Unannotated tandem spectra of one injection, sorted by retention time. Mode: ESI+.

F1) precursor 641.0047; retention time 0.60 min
[640.996, 775], [602.025, 1000], [562.026, 550], [555.500, 575], [509.716, 325], [457.036, 400], [328.827, 438], [314.995, 375], [258.047, 363], [204.082, 337]

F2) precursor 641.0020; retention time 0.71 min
[640.998, 1000], [602.019, 976], [582.024, 352], [542.929, 248], [520.006, 264], [518.006, 352], [476.472, 288], [460.742, 320], [331.085, 272], [247.932, 328]

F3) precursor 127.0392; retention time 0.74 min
[127.039, 1000], [120.981, 60], [110.059, 141], [103.949, 68], [102.970, 253], [98.983, 60], [88.019, 90], [84.958, 679], [84.041, 95], [80.058, 84]

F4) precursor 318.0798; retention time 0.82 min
[313.069, 182], [311.035, 184], [296.068, 193], [295.062, 656], [293.021, 226], [290.058, 307], [272.050, 1000], [254.039, 226], [236.022, 221], [171.967, 212]

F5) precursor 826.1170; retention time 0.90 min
[644.015, 103], [623.028, 161], [622.029, 1000], [558.018, 75], [541.007, 60], [540.010, 61], [285.952, 63], [206.098, 78], [205.098, 291], [188.071, 280]

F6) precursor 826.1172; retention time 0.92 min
[644.013, 122], [623.034, 112], [622.030, 1000], [621.962, 67], [477.987, 57], [475.996, 41], [205.101, 277], [188.070, 225], [146.062, 63], [144.082, 57]

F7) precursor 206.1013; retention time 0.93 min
[189.076, 120], [188.072, 1000], [170.061, 50], [159.092, 121], [146.060, 378], [144.080, 147], [143.071, 66], [132.080, 64], [118.065, 149], [117.060, 37]

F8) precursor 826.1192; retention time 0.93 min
[644.011, 99], [623.032, 140], [622.027, 1000], [558.018, 87], [539.997, 87], [475.990, 60], [351.958, 63], [206.103, 61], [205.097, 264], [188.073, 217]

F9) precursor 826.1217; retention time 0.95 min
[644.015, 87], [623.034, 170], [622.030, 1000], [540.003, 110], [475.992, 45], [393.970, 58], [206.101, 59], [205.098, 408], [189.075, 52], [188.074, 260]

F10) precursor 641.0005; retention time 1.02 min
[622.017, 795], [602.005, 750], [591.860, 795], [578.965, 1000], [570.896, 864], [538.002, 682], [381.037, 614], [373.961, 682], [281.138, 682], [151.038, 614]

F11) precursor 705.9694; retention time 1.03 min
[705.970, 202], [645.008, 173], [644.008, 1000], [622.022, 88], [474.099, 88], [473.422, 101], [468.911, 88], [385.000, 88], [256.975, 119], [215.979, 98]

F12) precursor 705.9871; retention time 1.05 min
[705.979, 97], [693.575, 79], [646.025, 75], [644.999, 113], [644.012, 1000], [643.956, 72], [602.017, 115], [582.017, 88], [456.812, 95], [150.091, 81]

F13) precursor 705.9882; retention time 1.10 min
[644.997, 114], [644.010, 1000], [643.944, 109], [623.788, 75], [602.017, 129], [576.554, 80], [551.012, 78], [531.896, 75], [352.948, 88], [268.970, 111]

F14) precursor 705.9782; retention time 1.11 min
[705.988, 167], [645.004, 60], [644.012, 1000], [643.937, 57], [633.844, 44], [602.028, 126], [582.023, 60], [485.063, 44], [469.846, 58], [364.256, 45]

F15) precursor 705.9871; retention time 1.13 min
[645.023, 186], [644.006, 1000], [643.930, 80], [622.017, 136], [602.018, 212], [593.451, 83], [581.579, 78], [439.271, 101], [312.937, 76], [290.891, 85]

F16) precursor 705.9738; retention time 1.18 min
[705.978, 209], [645.000, 117], [644.008, 1000], [643.925, 57], [640.925, 85], [602.021, 82], [570.561, 63], [356.998, 59], [305.923, 57], [291.988, 54]

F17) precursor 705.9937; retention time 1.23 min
[645.016, 267], [644.013, 1000], [643.960, 181], [602.023, 410], [587.810, 92], [569.896, 92], [494.156, 92], [316.987, 97], [311.945, 116], [103.104, 89]

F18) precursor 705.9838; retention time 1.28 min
[705.987, 337], [646.012, 101], [644.995, 291], [644.010, 1000], [622.024, 165], [603.037, 78], [602.007, 68], [497.526, 68], [469.058, 76], [410.830, 62]

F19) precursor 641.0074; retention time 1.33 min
[641.002, 747], [637.944, 204], [604.034, 228], [603.033, 259], [602.952, 191], [602.733, 204], [602.030, 1000], [448.936, 185], [393.974, 204], [370.897, 204]

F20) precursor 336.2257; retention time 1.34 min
[327.114, 310], [326.877, 240], [319.161, 230], [313.088, 300], [311.911, 250], [290.159, 370], [266.009, 260], [207.043, 220], [206.119, 1000], [193.971, 300]

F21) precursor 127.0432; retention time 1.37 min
[127.039, 1000], [117.140, 52], [102.968, 76], [99.036, 55], [86.953, 68], [84.960, 977]

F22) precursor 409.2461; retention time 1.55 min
[409.241, 1000], [376.147, 84], [317.993, 94], [312.188, 174], [301.057, 97], [261.136, 137], [237.032, 94], [216.139, 147], [215.141, 144], [159.005, 164]

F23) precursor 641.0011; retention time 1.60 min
[641.004, 1000], [602.025, 744], [581.265, 173], [498.778, 214], [468.004, 179], [430.917, 214], [406.919, 202], [372.997, 202], [259.025, 232], [224.971, 179]

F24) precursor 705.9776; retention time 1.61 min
[705.984, 253], [645.018, 163], [644.016, 1000], [622.032, 104], [621.815, 112], [602.023, 131], [511.315, 87], [296.925, 104], [265.955, 90], [126.054, 84]

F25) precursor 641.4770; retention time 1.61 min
[602.022, 1000], [582.012, 385], [542.007, 394], [533.407, 317], [513.787, 279], [327.985, 519], [303.057, 298], [283.051, 260], [244.924, 260], [183.956, 298]

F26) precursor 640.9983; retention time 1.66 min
[641.001, 1000], [629.421, 197], [602.024, 421], [455.992, 208], [451.109, 191], [254.925, 208], [246.921, 224], [227.147, 191], [197.973, 191], [145.053, 175]

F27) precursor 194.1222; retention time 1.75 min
[194.119, 1000], [179.060, 80], [170.978, 64], [160.040, 102], [155.045, 100], [139.020, 100], [135.045, 391], [130.954, 72], [97.068, 75], [91.052, 61]

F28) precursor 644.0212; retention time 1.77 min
[641.746, 116], [641.507, 184], [641.007, 1000], [640.218, 119], [602.026, 328], [582.013, 175], [338.116, 106], [322.923, 178], [302.899, 119], [194.940, 106]

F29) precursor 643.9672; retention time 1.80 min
[641.500, 231], [641.010, 923], [603.025, 266], [602.017, 1000], [584.018, 164], [511.099, 164], [498.590, 169], [492.168, 169], [446.972, 169], [406.691, 164]

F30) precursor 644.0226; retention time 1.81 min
[641.495, 308], [641.003, 1000], [640.892, 248], [603.024, 391], [602.021, 233], [510.891, 248], [402.494, 323], [260.994, 241], [233.916, 263], [208.077, 226]

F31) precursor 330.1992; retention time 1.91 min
[330.199, 502], [274.158, 564], [211.145, 462], [195.114, 158], [183.149, 1000], [156.077, 550], [149.059, 183], [126.055, 173], [110.070, 198], [86.096, 604]

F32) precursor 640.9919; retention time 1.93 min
[622.051, 386], [602.027, 1000], [541.986, 196], [488.965, 203], [466.562, 203], [449.249, 288], [279.069, 203], [168.090, 196], [168.010, 245], [156.078, 196]

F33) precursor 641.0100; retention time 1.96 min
[641.009, 1000], [639.288, 257], [637.972, 243], [622.032, 635], [603.019, 243], [602.020, 750], [577.100, 236], [330.203, 419], [326.097, 284], [210.926, 230]

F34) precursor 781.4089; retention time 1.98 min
[781.403, 1000], [622.026, 107], [600.932, 104], [553.301, 145], [457.286, 117], [391.983, 110], [250.053, 110], [201.122, 211], [199.107, 199], [187.109, 347]

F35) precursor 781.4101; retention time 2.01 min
[781.411, 1000], [638.876, 117], [622.027, 174], [553.306, 139], [422.088, 104], [350.972, 114], [345.046, 106], [187.112, 210], [181.096, 106], [138.055, 101]

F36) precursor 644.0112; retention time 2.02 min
[644.011, 1000], [641.521, 46], [640.996, 172], [622.023, 93], [603.026, 46], [602.022, 132], [509.169, 53], [328.013, 48], [297.991, 48], [229.926, 42]

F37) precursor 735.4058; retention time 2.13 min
[735.401, 1000], [372.195, 273], [371.193, 759], [371.152, 100], [274.141, 165], [266.152, 191], [199.104, 95], [195.114, 161], [169.097, 125], [113.105, 89]

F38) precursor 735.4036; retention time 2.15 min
[735.403, 1000], [372.200, 179], [371.194, 775], [365.214, 80], [337.226, 111], [274.139, 152], [266.153, 77], [169.097, 109], [142.108, 65], [141.103, 124]

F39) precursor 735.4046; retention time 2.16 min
[735.404, 1000], [644.018, 51], [372.191, 129], [371.193, 427], [365.219, 76], [337.228, 52], [274.138, 140], [266.145, 76], [195.116, 59], [169.100, 100]

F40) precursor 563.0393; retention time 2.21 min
[484.454, 47], [440.453, 45], [335.048, 50], [334.048, 64], [311.024, 43], [295.015, 108], [294.016, 366], [293.013, 1000], [271.030, 101], [250.018, 52]

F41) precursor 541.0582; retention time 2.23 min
[465.522, 41], [363.012, 103], [351.971, 40], [272.032, 149], [271.066, 39], [271.031, 1000], [156.010, 498], [141.034, 39], [137.061, 37], [126.054, 51]

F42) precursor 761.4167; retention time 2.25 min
[761.420, 1000], [750.506, 106], [655.461, 115], [601.049, 106], [448.272, 221], [353.015, 109], [317.986, 106], [252.133, 187], [204.086, 190], [155.081, 308]

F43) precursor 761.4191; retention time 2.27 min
[761.416, 1000], [739.962, 141], [622.035, 144], [607.345, 154], [448.256, 192], [314.176, 256], [252.134, 186], [196.117, 115], [195.113, 160], [155.081, 179]

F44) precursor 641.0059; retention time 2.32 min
[641.007, 1000], [602.015, 508], [580.570, 265], [540.008, 318], [523.025, 409], [518.021, 348], [427.105, 333], [297.997, 318], [250.942, 295], [83.023, 280]

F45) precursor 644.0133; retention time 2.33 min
[644.011, 1000], [642.012, 72], [640.992, 142], [603.032, 56], [602.022, 82], [519.012, 56], [432.995, 55], [419.390, 52], [399.433, 70], [266.988, 52]

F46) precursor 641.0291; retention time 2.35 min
[621.963, 555], [602.025, 1000], [543.010, 370], [469.964, 407], [452.120, 346], [451.658, 568], [428.077, 432], [416.001, 346], [246.948, 370], [241.078, 346]

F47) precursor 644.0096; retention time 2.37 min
[644.009, 1000], [641.498, 98], [641.007, 153], [602.015, 97], [562.009, 49], [318.020, 35], [310.934, 35], [274.106, 45], [108.058, 48], [107.054, 35]

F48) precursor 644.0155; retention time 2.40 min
[644.009, 1000], [642.351, 21], [642.017, 21], [641.502, 33], [641.007, 111], [602.019, 48], [594.731, 23], [546.995, 28], [544.706, 28], [140.072, 23]

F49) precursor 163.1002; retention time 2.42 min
[163.101, 1000], [160.075, 134], [158.119, 91], [155.025, 73], [140.030, 73], [138.991, 83], [136.072, 73], [123.957, 71], [94.065, 83], [79.022, 91]

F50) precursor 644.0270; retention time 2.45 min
[641.005, 1000], [602.024, 347], [521.976, 224], [508.158, 231], [460.249, 218], [386.939, 218], [239.093, 224], [213.138, 292], [159.089, 286], [155.120, 224]

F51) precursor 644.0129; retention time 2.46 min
[644.012, 1000], [641.514, 65], [641.012, 202], [602.023, 253], [601.954, 52], [521.902, 65], [493.275, 67], [461.983, 52], [423.793, 59], [227.992, 52]

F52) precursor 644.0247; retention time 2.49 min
[641.494, 313], [641.170, 174], [641.005, 1000], [611.240, 180], [602.017, 472], [589.285, 180], [540.005, 174], [389.678, 185], [295.038, 169], [213.126, 236]

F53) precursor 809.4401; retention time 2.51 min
[809.440, 1000], [595.304, 183], [383.230, 723], [367.192, 237], [326.172, 197], [229.117, 227], [215.141, 810], [199.109, 203], [171.116, 197], [141.103, 263]

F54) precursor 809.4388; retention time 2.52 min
[809.447, 1000], [595.303, 156], [581.330, 132], [384.239, 152], [383.228, 156], [367.197, 247], [216.144, 130], [215.137, 562], [199.108, 380], [181.095, 202]

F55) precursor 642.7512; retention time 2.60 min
[642.752, 333], [641.015, 1000], [602.022, 444], [582.008, 365], [570.241, 460], [560.754, 357], [435.152, 421], [402.013, 325], [332.215, 317], [213.121, 310]

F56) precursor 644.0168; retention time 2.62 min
[644.011, 1000], [641.990, 57], [641.510, 174], [641.005, 186], [602.020, 197], [333.942, 56], [288.172, 50], [288.080, 45], [267.952, 45], [130.068, 61]

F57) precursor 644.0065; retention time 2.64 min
[644.013, 1000], [641.512, 60], [641.005, 149], [635.569, 32], [602.014, 96], [570.228, 30], [569.734, 64], [561.997, 32], [455.994, 30], [213.121, 31]

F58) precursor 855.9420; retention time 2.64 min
[855.937, 234], [847.906, 148], [714.096, 168], [683.301, 161], [655.301, 134], [605.875, 144], [371.194, 1000], [314.155, 182], [294.189, 172], [274.138, 141]

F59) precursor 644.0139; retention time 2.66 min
[644.017, 1000], [641.512, 104], [641.019, 156], [602.022, 141], [562.000, 74], [540.001, 60], [530.153, 47], [329.968, 57], [289.953, 52], [273.115, 53]

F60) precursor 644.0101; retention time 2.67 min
[644.011, 1000], [642.016, 37], [641.516, 37], [641.005, 179], [622.026, 47], [602.031, 58], [565.900, 34], [523.455, 36], [229.924, 30], [212.980, 37]

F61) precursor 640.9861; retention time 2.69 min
[602.028, 1000], [598.890, 259], [580.254, 310], [513.968, 276], [338.131, 362], [278.105, 233], [267.020, 241], [265.099, 267], [231.036, 284], [230.099, 241]

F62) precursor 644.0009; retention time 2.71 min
[644.010, 1000], [641.500, 44], [641.002, 366], [602.023, 105], [577.966, 41], [407.893, 40], [390.928, 44], [378.204, 41], [193.243, 41], [75.042, 62]

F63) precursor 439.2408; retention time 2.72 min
[439.236, 415], [293.201, 266], [292.207, 918], [275.177, 249], [274.187, 217], [204.105, 795], [201.052, 155], [148.046, 186], [147.044, 1000], [119.048, 263]

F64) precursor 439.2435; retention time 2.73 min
[439.243, 384], [323.091, 320], [292.202, 656], [276.182, 135], [275.177, 210], [204.103, 702], [203.118, 129], [201.057, 250], [147.043, 1000], [119.051, 266]

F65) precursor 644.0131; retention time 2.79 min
[644.013, 1000], [641.517, 73], [641.000, 259], [602.031, 102], [564.157, 51], [528.286, 47], [505.980, 58], [420.017, 68], [215.032, 51], [183.114, 75]

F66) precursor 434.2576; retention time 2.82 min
[434.263, 911], [396.233, 970], [292.207, 893], [204.103, 500], [195.113, 625], [183.148, 440], [156.077, 786], [147.046, 1000], [111.073, 357], [86.096, 690]

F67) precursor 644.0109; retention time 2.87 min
[644.010, 1000], [641.002, 210], [602.027, 154], [596.697, 48], [561.080, 37], [467.174, 37], [431.497, 44], [191.963, 43], [101.981, 39], [75.048, 45]

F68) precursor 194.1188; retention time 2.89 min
[194.120, 1000], [187.953, 66], [183.031, 49], [182.998, 49], [172.041, 66], [170.966, 56], [154.949, 88], [149.097, 59], [136.088, 66], [135.043, 59]

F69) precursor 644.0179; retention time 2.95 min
[644.008, 1000], [641.504, 38], [641.006, 200], [602.027, 47], [582.015, 34], [518.572, 30], [513.485, 27], [310.107, 26], [255.043, 27], [215.144, 37]

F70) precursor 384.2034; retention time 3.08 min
[384.204, 786], [382.202, 135], [351.985, 126], [340.008, 126], [310.992, 126], [261.132, 144], [260.126, 1000], [259.126, 173], [201.119, 144], [89.061, 152]

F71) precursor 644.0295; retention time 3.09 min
[641.482, 614], [641.000, 1000], [609.277, 376], [602.016, 911], [596.084, 356], [564.955, 327], [495.125, 386], [473.874, 475], [424.028, 366], [162.057, 347]

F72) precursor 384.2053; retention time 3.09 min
[361.029, 157], [331.226, 178], [331.195, 120], [322.115, 111], [319.119, 105], [260.127, 1000], [259.125, 230], [216.089, 96], [201.112, 134], [187.099, 108]

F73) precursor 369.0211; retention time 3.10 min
[349.975, 714], [345.224, 1000], [338.722, 735], [334.294, 837], [333.093, 735], [300.801, 918], [298.916, 857], [295.787, 694], [227.923, 816], [164.074, 673]

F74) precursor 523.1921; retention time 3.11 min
[520.240, 91], [302.121, 160], [301.120, 1000], [283.107, 130], [256.118, 92], [255.112, 743], [241.093, 117], [212.098, 188], [199.088, 86], [177.063, 117]

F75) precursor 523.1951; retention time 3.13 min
[521.164, 127], [347.166, 172], [302.121, 145], [301.117, 1000], [283.113, 237], [255.110, 446], [227.120, 111], [201.175, 106], [177.059, 103], [117.040, 98]

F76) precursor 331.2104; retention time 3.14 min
[331.211, 1000], [326.949, 81], [320.978, 131], [317.092, 96], [307.055, 122], [269.034, 102], [166.086, 84], [149.058, 87], [144.105, 81], [105.035, 96]

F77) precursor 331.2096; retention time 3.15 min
[331.213, 1000], [329.167, 65], [311.198, 71], [305.106, 77], [302.129, 106], [238.085, 81], [149.060, 203], [135.994, 110], [112.922, 65], [80.948, 61]

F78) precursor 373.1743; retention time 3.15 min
[373.176, 558], [360.010, 233], [358.013, 209], [352.211, 221], [350.012, 227], [349.007, 1000], [328.002, 262], [312.924, 215], [297.988, 326], [233.990, 203]

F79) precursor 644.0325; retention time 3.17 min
[641.513, 1000], [641.408, 277], [641.007, 854], [621.412, 226], [602.016, 876], [538.708, 277], [492.568, 234], [344.172, 321], [328.998, 270], [234.999, 219]

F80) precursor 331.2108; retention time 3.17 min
[331.211, 1000], [329.233, 57], [329.188, 144], [298.920, 63], [284.140, 63], [250.914, 61], [245.134, 120], [228.063, 63], [225.117, 67], [149.061, 288]

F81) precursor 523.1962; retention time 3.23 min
[460.147, 115], [302.120, 188], [301.122, 1000], [285.143, 104], [283.108, 179], [256.119, 240], [255.114, 438], [241.098, 151], [177.054, 188], [145.032, 115]

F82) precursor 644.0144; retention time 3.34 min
[644.010, 1000], [642.150, 48], [641.512, 79], [640.998, 173], [539.136, 49], [456.501, 48], [313.004, 42], [289.324, 41], [236.819, 46], [155.127, 44]

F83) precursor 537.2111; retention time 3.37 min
[519.208, 259], [458.361, 134], [441.991, 140], [362.191, 163], [361.174, 1000], [343.168, 172], [297.118, 311], [255.112, 259], [243.105, 128], [238.087, 145]

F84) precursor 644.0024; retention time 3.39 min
[640.995, 1000], [602.048, 466], [540.005, 562], [528.398, 397], [516.991, 397], [511.795, 466], [479.153, 548], [438.780, 521], [223.047, 411], [210.094, 616]

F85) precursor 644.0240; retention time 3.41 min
[641.025, 1000], [603.032, 522], [602.006, 642], [581.986, 866], [514.953, 522], [451.888, 582], [444.931, 552], [441.032, 552], [386.188, 537], [335.131, 627]

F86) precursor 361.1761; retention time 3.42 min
[361.180, 681], [358.013, 201], [324.973, 160], [316.146, 205], [315.137, 1000], [314.994, 167], [298.130, 316], [297.124, 500], [270.126, 188], [255.115, 698]

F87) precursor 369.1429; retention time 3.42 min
[369.147, 691], [353.958, 486], [348.726, 626], [328.982, 327], [323.103, 1000], [296.101, 561], [269.941, 505], [251.989, 327], [247.936, 448], [188.980, 318]

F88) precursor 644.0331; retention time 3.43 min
[641.000, 772], [603.023, 360], [602.236, 265], [602.031, 1000], [501.121, 279], [438.173, 287], [373.180, 250], [362.408, 338], [317.986, 257], [269.208, 287]

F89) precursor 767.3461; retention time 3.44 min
[767.349, 928], [765.333, 394], [591.316, 428], [522.039, 130], [520.205, 253], [519.198, 582], [388.040, 123], [348.235, 144], [344.168, 384], [343.166, 1000]

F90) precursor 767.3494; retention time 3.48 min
[767.341, 212], [765.340, 207], [591.326, 200], [519.200, 419], [468.490, 98], [465.231, 107], [459.958, 107], [344.169, 224], [343.167, 1000], [120.081, 100]

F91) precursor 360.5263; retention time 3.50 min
[346.392, 117], [342.673, 127], [306.215, 133], [297.911, 110], [238.109, 1000], [192.078, 130], [176.075, 103], [164.071, 270], [150.056, 460], [122.905, 113]

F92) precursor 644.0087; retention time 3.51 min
[644.014, 1000], [641.366, 95], [641.004, 382], [607.080, 88], [603.039, 151], [602.023, 456], [533.314, 104], [409.093, 93], [358.002, 88], [331.937, 86]

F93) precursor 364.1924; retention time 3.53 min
[362.239, 37], [361.026, 33], [239.112, 247], [238.109, 1000], [238.060, 39], [192.066, 63], [186.915, 32], [164.071, 82], [151.061, 86], [150.055, 147]

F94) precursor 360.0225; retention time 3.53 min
[334.835, 64], [255.113, 90], [252.941, 68], [239.109, 106], [238.110, 1000], [192.067, 88], [164.076, 167], [150.057, 432], [136.072, 72], [117.962, 64]

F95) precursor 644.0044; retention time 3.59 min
[644.012, 1000], [641.506, 115], [641.003, 161], [602.018, 87], [509.898, 44], [497.973, 45], [412.316, 55], [317.078, 53], [309.877, 44], [253.190, 44]

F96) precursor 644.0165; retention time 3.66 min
[641.007, 1000], [604.886, 439], [602.013, 634], [582.027, 402], [523.479, 366], [481.983, 463], [480.763, 378], [317.015, 427], [257.084, 402], [99.081, 354]

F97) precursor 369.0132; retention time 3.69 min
[359.993, 633], [357.999, 607], [355.954, 430], [354.254, 443], [347.948, 583], [345.085, 468], [293.130, 430], [270.108, 671], [254.930, 671], [247.931, 1000]

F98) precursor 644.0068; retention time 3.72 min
[644.010, 1000], [642.010, 73], [600.775, 73], [520.250, 79], [507.100, 84], [499.179, 95], [459.983, 70], [236.171, 77], [177.055, 116], [156.086, 95]

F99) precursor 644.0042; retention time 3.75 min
[644.012, 1000], [641.500, 144], [641.456, 42], [641.000, 185], [603.048, 56], [602.049, 44], [586.208, 42], [464.184, 44], [316.137, 43], [209.130, 40]

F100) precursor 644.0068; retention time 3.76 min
[640.990, 1000], [602.023, 647], [601.986, 435], [589.580, 423], [504.982, 506], [501.984, 376], [490.187, 400], [311.133, 435], [181.977, 412], [160.075, 388]

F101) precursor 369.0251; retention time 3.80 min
[363.153, 474], [351.849, 436], [339.719, 526], [338.725, 1000], [331.952, 744], [285.952, 474], [267.944, 487], [253.137, 551], [247.931, 513], [90.973, 423]

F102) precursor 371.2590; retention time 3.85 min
[371.254, 801], [360.011, 223], [354.249, 249], [353.246, 1000], [348.005, 216], [335.235, 223], [317.222, 206], [247.938, 252], [157.104, 249], [121.068, 223]

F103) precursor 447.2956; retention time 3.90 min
[383.391, 700], [341.069, 1000], [303.838, 725], [279.103, 725], [277.073, 925], [264.885, 825], [203.045, 625], [200.106, 775], [135.085, 775], [84.081, 725]

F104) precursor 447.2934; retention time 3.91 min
[447.295, 1000], [444.732, 74], [435.137, 70], [397.083, 76], [291.212, 76], [285.023, 91], [279.171, 80], [239.137, 80], [153.093, 72], [101.059, 66]

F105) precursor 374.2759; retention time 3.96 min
[374.276, 88], [360.017, 71], [356.267, 238], [355.264, 1000], [299.209, 76], [213.164, 106], [211.148, 73], [207.145, 73], [161.134, 64], [105.071, 68]

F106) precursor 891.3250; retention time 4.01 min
[891.323, 685], [759.302, 201], [612.325, 154], [583.257, 1000], [564.909, 164], [425.060, 124], [297.120, 329], [279.108, 134], [269.069, 151], [225.102, 121]

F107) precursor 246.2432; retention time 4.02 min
[246.246, 1000], [229.223, 42], [228.230, 61], [221.153, 63], [214.104, 70], [210.118, 44], [189.013, 42], [158.926, 61], [109.034, 51], [88.074, 104]

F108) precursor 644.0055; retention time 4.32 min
[644.007, 1000], [641.009, 261], [602.029, 158], [591.220, 106], [458.498, 106], [431.009, 95], [427.039, 101], [420.192, 106], [363.145, 98], [313.158, 101]

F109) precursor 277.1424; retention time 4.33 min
[277.144, 1000], [272.979, 60], [266.901, 71], [232.963, 80], [229.906, 66], [211.062, 77], [157.116, 74], [156.065, 114], [99.987, 57], [98.976, 74]

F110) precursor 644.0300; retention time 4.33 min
[629.408, 891], [622.023, 691], [602.021, 782], [582.013, 909], [447.003, 691], [396.316, 691], [311.861, 1000], [295.194, 745], [274.936, 727], [255.082, 745]

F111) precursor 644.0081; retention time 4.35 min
[644.011, 1000], [622.031, 102], [603.222, 64], [598.782, 64], [577.922, 70], [395.334, 83], [393.971, 96], [341.108, 62], [272.920, 62], [125.990, 62]

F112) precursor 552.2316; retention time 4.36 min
[530.227, 269], [529.216, 1000], [511.204, 438], [493.190, 132], [492.996, 85], [449.264, 109], [431.257, 113], [414.236, 117], [413.239, 295], [395.224, 137]

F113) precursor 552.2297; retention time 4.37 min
[531.217, 128], [530.225, 205], [529.215, 1000], [513.209, 107], [512.197, 103], [511.205, 294], [493.194, 192], [431.245, 185], [413.239, 423], [395.223, 152]

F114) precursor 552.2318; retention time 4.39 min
[530.216, 333], [529.215, 1000], [512.202, 179], [511.204, 468], [493.195, 271], [431.245, 367], [414.239, 174], [413.235, 526], [396.236, 171], [395.228, 246]

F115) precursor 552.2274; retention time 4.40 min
[531.212, 158], [530.218, 407], [529.216, 1000], [512.212, 211], [511.205, 238], [493.195, 334], [431.247, 341], [414.241, 148], [413.234, 429], [395.223, 293]

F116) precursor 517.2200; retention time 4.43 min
[517.227, 578], [514.767, 96], [471.111, 112], [467.014, 128], [357.280, 118], [255.024, 99], [144.934, 110], [142.941, 1000], [99.961, 99], [90.981, 99]

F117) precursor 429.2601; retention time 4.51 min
[429.266, 1000], [415.101, 100], [373.085, 100], [335.086, 100], [260.925, 81], [247.154, 103], [211.146, 86], [162.115, 92], [146.108, 78], [84.076, 83]

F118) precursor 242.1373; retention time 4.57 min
[242.140, 879], [233.131, 456], [224.126, 1000], [215.113, 85], [206.117, 81], [199.065, 113], [196.098, 73], [184.086, 71], [172.128, 71], [107.089, 143]

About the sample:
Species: Homo sapiens
Mass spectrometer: impact
Study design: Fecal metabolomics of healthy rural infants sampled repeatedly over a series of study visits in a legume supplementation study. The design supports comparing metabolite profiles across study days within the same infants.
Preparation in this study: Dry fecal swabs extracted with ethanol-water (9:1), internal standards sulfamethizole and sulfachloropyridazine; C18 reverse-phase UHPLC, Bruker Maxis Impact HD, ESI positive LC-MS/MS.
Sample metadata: clinical group: healthy; material: feces; time: day 12; method: C18 reverse phase, ESI positive, Maxis Impact HD; extract: ethanol-water (9:1)
Dataset: Malawi Legume Study
Keywords: Stool, metabolomics
